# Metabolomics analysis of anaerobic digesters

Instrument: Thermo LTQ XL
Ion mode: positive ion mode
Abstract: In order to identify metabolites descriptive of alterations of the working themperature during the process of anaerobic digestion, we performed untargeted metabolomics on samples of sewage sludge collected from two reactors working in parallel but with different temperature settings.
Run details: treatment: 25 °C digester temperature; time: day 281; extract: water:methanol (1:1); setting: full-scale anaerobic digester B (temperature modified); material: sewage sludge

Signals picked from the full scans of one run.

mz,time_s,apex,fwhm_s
268.103,677,2.5e4,9
180.978,678,6.6e4,24
289.113,678,1.5e4,10
262.981,680,1.0e5,69
269.007,680,3.2e4,8
161.092,680,1.8e4,13
105.011,680,1.0e4,9
80.948,681,1.0e5,18
450.651,681,3.4e4,4
408.961,681,2.4e4,23
463.302,681,1.4e4,16
366.975,682,9.9e4,83
81.987,682,3.2e4,10
371.079,682,1.8e4,18
65.012,682,1.6e4,9
194.534,682,1.5e4,28
82.945,683,4.0e4,17
320.094,683,2.1e4,47
510.057,683,1.2e4,5
453.083,683,1.7e4,8
330.062,684,2.3e4,18
392.095,685,2.0e4,29
414.077,685,1.7e4,18
367.979,685,1.1e4,18
94.566,686,1.5e4,19
106.971,687,2.0e4,20
524.622,687,1.7e4,6
170.128,687,1.2e4,10
331.081,688,3.8e4,5
176.103,689,3.2e4,14
186.977,689,2.0e4,9
82.026,690,3.7e4,5
207.206,690,3.2e4,11
483.622,690,2.6e4,38
508.989,690,1.5e4,11
287.116,690,1.7e5,17
268.097,690,3.3e4,5
121.969,690,2.4e4,26
198.085,690,2.2e4,10
164.106,690,1.2e4,8
325.073,691,6.0e4,11
428.055,691,3.7e4,39
214.006,691,1.9e4,12
326.957,691,1.8e4,18
148.060,692,1.2e5,13
82.026,692,4.7e4,33
180.894,692,1.3e4,9
118.086,692,1.3e4,8
164.113,692,8.5e3,4
594.204,693,4.0e4,15
286.107,693,2.5e4,11
331.081,694,4.0e4,10
452.637,694,3.1e4,8
62.981,694,2.1e4,17
204.141,694,1.7e4,17
220.067,694,1.7e4,9
510.057,694,1.6e4,10
610.178,694,1.5e4,9
101.071,694,1.1e4,10
81.987,695,4.1e4,16
192.024,695,3.1e4,14
203.972,695,2.2e4,43
156.041,695,1.4e4,7
483.622,696,2.1e4,8
173.788,696,1.2e4,21
132.101,696,1.1e4,13
286.970,697,2.6e4,30
260.928,697,2.3e4,35
347.055,697,1.2e4,6
268.097,697,4.6e4,7
311.096,697,1.6e4,10
262.925,697,1.3e4,6
180.987,698,5.7e4,13
285.975,698,2.9e4,46
216.063,698,2.6e4,6
104.137,698,1.3e4,10
222.152,698,1.2e4,11
325.072,699,6.4e4,7
609.175,699,5.2e4,25
204.967,699,3.6e4,30
80.993,699,1.7e4,40
277.061,699,1.6e4,23
530.980,700,1.3e4,9
326.067,701,5.5e4,18
311.095,702,1.8e4,25
389.213,703,2.4e4,25
325.072,704,8.2e4,4
300.946,704,5.0e4,45
331.080,704,3.3e4,11
382.949,704,1.8e4,25
286.127,704,1.5e4,9
308.079,704,1.3e4,10
388.036,704,1.2e4,21
80.948,704,7.8e4,31
156.042,704,1.4e4,26
121.974,704,1.1e4,14
327.071,704,9.1e3,5
81.987,705,6.7e4,52
268.102,705,2.0e4,23
330.060,705,1.9e4,37
178.924,705,1.4e4,12
414.077,705,1.1e4,11
408.054,705,9.4e3,7
346.051,706,8.0e4,58
122.964,706,6.3e4,27
508.990,706,1.4e4,14
406.072,707,4.6e4,56
310.099,707,2.8e4,35
64.023,707,1.7e4,16
218.943,708,8.5e4,57
165.109,708,4.2e4,8
105.007,709,2.2e4,13
64.008,709,1.7e4,30
255.017,709,1.4e4,11
308.083,709,9.2e3,5
239.043,710,2.8e4,12
286.106,710,2.4e4,8
158.012,710,1.1e4,9
523.300,710,1.0e4,8
194.533,710,9.9e3,11
240.109,710,9.4e3,9
186.975,710,9.4e3,6
268.097,711,4.2e4,8
195.079,711,1.6e5,18
321.046,711,1.5e4,4
118.086,711,1.4e4,15
233.035,712,2.2e4,6
277.062,712,1.4e4,20
386.073,713,2.7e4,64
242.962,713,1.7e4,29
286.120,714,2.9e4,22
212.106,714,2.9e4,15
233.035,714,2.5e4,22
435.250,714,1.5e4,11
247.128,714,1.4e4,6
286.100,715,1.6e4,21
134.117,715,1.6e4,21
325.073,716,7.5e4,14
308.089,716,4.4e4,18
65.012,716,1.0e4,16
77.004,716,9.9e3,14
217.061,717,9.3e4,18
96.921,717,4.8e4,12
331.081,717,3.7e4,12
121.969,717,2.1e4,20
132.101,717,1.4e4,16
375.251,718,1.5e4,35
77.071,718,1.4e4,18
76.075,719,1.1e5,22
76.503,719,9.0e3,18
114.091,719,8.9e3,11
510.057,719,1.1e4,13
178.924,719,1.0e4,13
138.938,720,3.1e4,31
220.941,720,1.2e4,26
136.940,721,3.0e5,46
98.918,721,1.8e4,43
507.328,721,1.2e4,8
479.277,721,1.1e4,16
325.073,722,8.8e4,14
285.975,722,1.5e4,13
144.927,722,1.4e4,22
286.106,723,4.1e4,9
308.087,723,3.9e4,7
360.958,723,2.6e4,47
308.082,723,1.7e4,11
214.083,723,1.4e4,44
308.112,723,1.3e4,5
308.111,723,1.3e4,24
226.987,723,1.1e4,9
178.125,724,3.8e4,45
186.999,724,1.4e4,8
165.113,725,5.8e4,4
326.067,726,6.7e4,17
594.206,726,2.9e4,9
326.067,727,7.4e4,16
311.095,727,1.5e4,27
345.170,727,1.4e4,22
610.176,727,1.2e4,26
131.162,727,1.1e4,11
286.107,728,5.6e4,23
165.109,728,5.3e4,19
79.988,728,2.6e4,5
120.968,728,2.5e4,33
186.992,728,1.7e4,8
286.254,728,1.2e4,88
194.534,728,9.9e3,19
122.964,729,5.4e4,35
82.945,729,2.3e4,9
62.981,729,1.2e4,16
100.112,729,1.0e4,7
82.026,731,3.5e4,14
402.047,731,1.1e4,18
142.938,731,1.1e4,11
611.171,733,1.4e4,8
124.086,733,9.7e3,18
450.648,734,7.0e4,44
288.117,734,2.7e4,11
368.051,734,1.9e4,25
593.702,734,1.7e4,22
114.091,734,1.7e4,14
308.090,736,4.5e4,5
90.091,736,3.1e4,17
382.028,736,2.7e4,15
82.944,736,1.7e4,26
268.098,736,1.6e4,7
452.148,736,9.7e3,20
308.112,737,1.3e4,10
327.071,737,1.1e4,15
240.015,737,8.8e3,5
98.919,738,1.3e4,22
324.076,739,1.5e4,20
435.251,739,1.2e4,20
78.955,739,1.2e4,14
596.199,739,1.0e4,11
166.113,739,8.9e3,4
165.113,740,7.0e4,15
420.280,740,1.1e4,7
180.894,740,9.1e3,7
193.143,740,9.1e3,40
288.110,741,1.6e5,110
80.947,741,3.6e4,16
324.078,741,1.3e4,4
601.689,741,1.1e4,9
382.949,741,9.3e3,11
277.061,741,9.3e3,19
136.940,742,2.4e5,24
164.106,742,3.1e4,11
121.974,742,8.2e3,7
451.649,743,1.8e4,7
243.287,743,9.3e3,9
593.201,744,1.9e5,58
326.067,744,7.7e4,10
286.120,744,4.8e4,31
595.196,744,3.9e4,21
286.126,744,2.1e4,13
286.099,744,1.7e4,9
131.162,744,1.3e4,8
220.941,744,1.2e4,5
324.060,744,1.1e4,14
207.159,744,1.0e4,20
289.112,745,1.9e4,28
158.012,745,1.4e4,30
146.094,745,1.4e4,29
611.173,745,1.3e4,19
384.082,745,1.3e4,10
194.533,745,8.8e3,18
165.109,746,7.1e4,12
288.117,746,2.4e4,4
118.086,746,1.7e4,7
132.101,746,1.5e4,27
366.054,747,2.9e4,40
90.091,747,2.9e4,8
697.522,747,1.2e4,9
105.042,748,1.1e5,22
451.150,748,4.0e4,9
391.284,748,1.1e4,12
82.026,749,2.1e4,13
308.088,749,4.2e4,13
286.127,749,1.8e4,49
305.156,749,9.7e3,14
199.180,749,8.5e3,7
286.108,750,5.2e4,16
384.026,750,1.2e4,11
277.061,750,8.3e3,5
325.073,751,9.1e4,41
268.103,751,3.6e4,37
310.099,752,2.2e4,14
80.947,754,3.4e4,17
610.178,754,1.6e4,31
344.166,755,2.6e5,45
458.635,755,4.9e4,9
451.150,755,3.2e4,20
289.113,755,2.7e4,12
346.163,755,2.3e4,12
601.188,755,2.1e4,6
83.060,755,8.3e3,17
326.067,756,7.0e4,23
308.106,756,1.8e4,11
122.964,757,2.0e4,4
90.091,757,1.9e4,16
165.109,758,8.5e4,12
594.204,758,3.0e4,15
384.024,759,8.6e3,10
287.116,760,3.0e5,105
212.086,760,4.1e4,59
311.095,760,1.7e4,33
286.100,760,1.5e4,16
286.129,760,1.3e4,16
220.941,760,1.1e4,7
328.063,760,8.3e3,8
268.098,761,4.1e4,12
364.091,761,3.9e4,69
170.128,761,2.7e4,46
219.097,761,1.8e4,13
324.076,761,1.5e4,32
479.276,761,1.2e4,32
435.251,761,8.4e3,10
286.120,762,4.6e4,26
324.061,762,1.5e4,12
199.180,762,1.0e4,12
308.102,764,3.6e4,16
345.170,764,3.2e4,28
101.070,764,2.6e4,56
370.295,764,1.4e4,7
178.125,764,5.3e4,95
258.110,764,2.6e4,8
450.219,764,1.1e4,13
207.159,764,1.1e4,21
158.985,764,8.4e3,19
96.921,765,3.4e4,24
104.994,765,1.6e4,10
338.967,765,1.2e4,9
105.995,766,1.2e4,7
270.094,767,8.3e3,6
449.216,768,3.5e4,35
222.152,768,1.8e4,21
214.083,769,1.4e4,21
305.157,769,8.6e3,16
288.202,770,3.3e4,18
288.117,770,3.0e4,5
286.122,770,2.7e4,27
204.141,770,2.7e4,51
122.964,770,2.2e4,8
121.969,770,1.1e4,24
187.107,770,1.1e4,6
98.919,770,9.4e3,6
327.070,770,8.7e3,12
136.940,771,1.9e5,36
123.091,771,1.7e5,24
165.109,771,1.1e5,11
286.106,772,3.0e4,12
205.081,772,1.1e4,12
325.050,772,8.5e3,5
88.075,773,1.2e5,78
164.116,773,1.8e4,15
375.250,773,1.4e4,22
311.095,773,1.3e4,22
326.067,775,7.0e4,17
82.026,775,2.9e4,5
96.922,775,2.8e4,7
80.948,775,2.1e4,11
165.109,776,1.5e5,5
81.987,776,6.1e4,13
198.185,776,2.5e4,36
402.047,776,1.6e4,53
150.094,776,1.5e4,16
308.103,776,1.2e4,8
267.171,776,1.0e4,8
164.107,777,4.2e4,12
435.250,777,1.2e4,10
325.073,778,7.8e4,18
118.086,778,1.8e4,20
114.091,778,1.7e4,56
327.070,778,1.4e4,7
217.104,778,1.2e4,20
114.892,778,8.3e3,8
419.276,779,3.2e4,72
176.139,779,1.8e4,36
507.328,780,1.6e4,26
458.638,780,1.5e4,12
260.044,781,1.4e4,26
112.895,781,1.6e4,53
79.990,781,1.1e4,5
269.101,782,9.9e3,15
164.106,783,3.9e4,20
80.993,783,1.5e4,27
345.170,783,1.4e4,21
305.157,783,8.2e3,10
123.091,785,2.3e5,12
81.987,785,5.1e4,7
326.067,788,4.6e4,20
194.532,788,8.0e3,17
324.062,789,1.9e4,14
308.089,789,1.7e4,8
79.991,789,1.5e4,11
164.099,789,1.0e4,4
80.947,789,8.3e3,5
204.141,789,3.3e4,31
158.984,789,9.9e3,13
61.047,789,8.5e3,13
306.263,789,8.5e3,15
286.098,790,1.5e4,15
459.635,790,1.2e4,7
164.115,792,2.5e4,7
420.280,792,1.1e4,13
256.938,792,1.1e4,17
193.144,792,1.0e4,18
240.015,792,1.0e4,29
284.084,792,9.9e3,10
218.943,793,2.2e4,19
479.276,793,1.3e4,28
289.112,793,1.1e4,16
325.072,794,5.6e4,8
326.068,794,5.2e4,12
286.106,794,3.0e4,16
268.096,794,3.0e4,9
286.122,794,2.7e4,10
375.250,794,1.3e4,6
217.104,794,1.2e4,9
